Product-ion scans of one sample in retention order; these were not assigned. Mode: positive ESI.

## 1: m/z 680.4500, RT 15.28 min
M/Z|Intensity
663.5140|100
662.4956|33
235.1852|21
278.2618|19
551.3673|17
279.2153|17
550.4326|16
277.1938|13
236.1729|12
322.2677|12
323.2836|10
321.2826|9
578.5586|7
237.1718|6

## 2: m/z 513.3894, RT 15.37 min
M/Z|Intensity
116.0220|100
438.4368|50
316.1975|49
198.1100|44
495.4158|18
496.3387|11
142.1169|9
505.0585|8
427.3010|8
455.3963|8
144.1255|8
453.2923|6
439.3924|5
383.2420|4

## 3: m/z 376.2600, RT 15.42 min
M/Z|Intensity
358.3266|100
359.2487|47
293.3235|19
341.3139|18
316.3775|14
302.3054|13
367.4280|9
331.3101|8
340.2881|6
99.0825|6
157.1761|6
299.0851|5
251.2179|5
165.1572|4

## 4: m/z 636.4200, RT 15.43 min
M/Z|Intensity
103.0387|100
104.0420|21
278.2184|15
277.2155|13
279.2217|10
165.0903|10
233.1890|9
234.1923|9
105.0427|9
121.0643|8
147.0646|8
133.0855|5
166.0937|5
636.4256|4

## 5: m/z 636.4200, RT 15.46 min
M/Z|Intensity
619.5153|100
507.3759|34
278.2430|20
235.1440|17
618.5987|17
506.3352|15
236.1453|14
277.2398|13
279.1920|12
323.2940|10
237.1396|9
321.3478|7
322.3102|7
280.2133|6

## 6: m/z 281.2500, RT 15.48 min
M/Z|Intensity
263.3073|100
245.2446|31
223.2493|10
225.2315|9
155.1282|8
207.1765|8
123.1491|7
221.2105|5
264.2159|5
169.1831|5
179.1901|4
137.1465|4
239.2587|4
109.1372|3

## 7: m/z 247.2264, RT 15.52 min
M/Z|Intensity
107.0520|100
229.1890|43
88.9893|21
191.1876|18
149.0564|11
177.1154|9
163.1066|9
219.1806|6
205.2383|6
189.1368|6
185.0871|4
135.1271|4
203.1991|4
125.0763|4

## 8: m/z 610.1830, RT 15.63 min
M/Z|Intensity
355.0689|100
285.0089|29
221.0836|23
299.0611|22
149.0445|17
239.0942|16
281.0505|13
227.1999|11
400.9839|10
415.0354|10
418.9943|8
344.9756|5
167.0550|5
266.9981|3

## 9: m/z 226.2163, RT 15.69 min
M/Z|Intensity
167.1733|100
208.1714|68
166.0847|40
209.1986|39
86.1058|38
141.1611|35
150.1550|32
100.1156|30
168.1846|20
198.0299|10
180.1595|8
109.0926|8
111.1446|7
123.0761|7

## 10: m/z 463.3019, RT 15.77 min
M/Z|Intensity
446.2441|100
405.2822|96
445.4875|88
370.6902|24
444.6733|20
403.3594|16
427.3967|12
455.0064|12
375.3461|8
376.4244|8
431.2852|7
389.3661|5
362.2763|5
428.2908|5

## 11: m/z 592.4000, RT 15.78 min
M/Z|Intensity
103.0387|100
104.0420|23
592.3948|18
278.2184|15
277.2152|14
165.0903|13
279.2217|12
105.0427|10
147.0645|9
121.0644|8
166.0937|7
233.1893|7
235.1166|6
234.1924|6

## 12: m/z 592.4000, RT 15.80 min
M/Z|Intensity
575.4572|100
463.2594|60
462.3094|28
235.1328|17
574.5245|16
278.1957|15
279.1624|14
277.2165|14
236.0803|14
323.2730|13
237.1124|11
322.2012|10
321.3594|8
280.2155|7

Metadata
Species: Homo sapiens
Acquired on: LTQ Orbitrap Velos
Run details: time: 36 h; method: lipidomics LC-MS/MS, HSST3 column, positive mode; material: primary lung fibroblasts; treatment: icMERS-CoV infection
Data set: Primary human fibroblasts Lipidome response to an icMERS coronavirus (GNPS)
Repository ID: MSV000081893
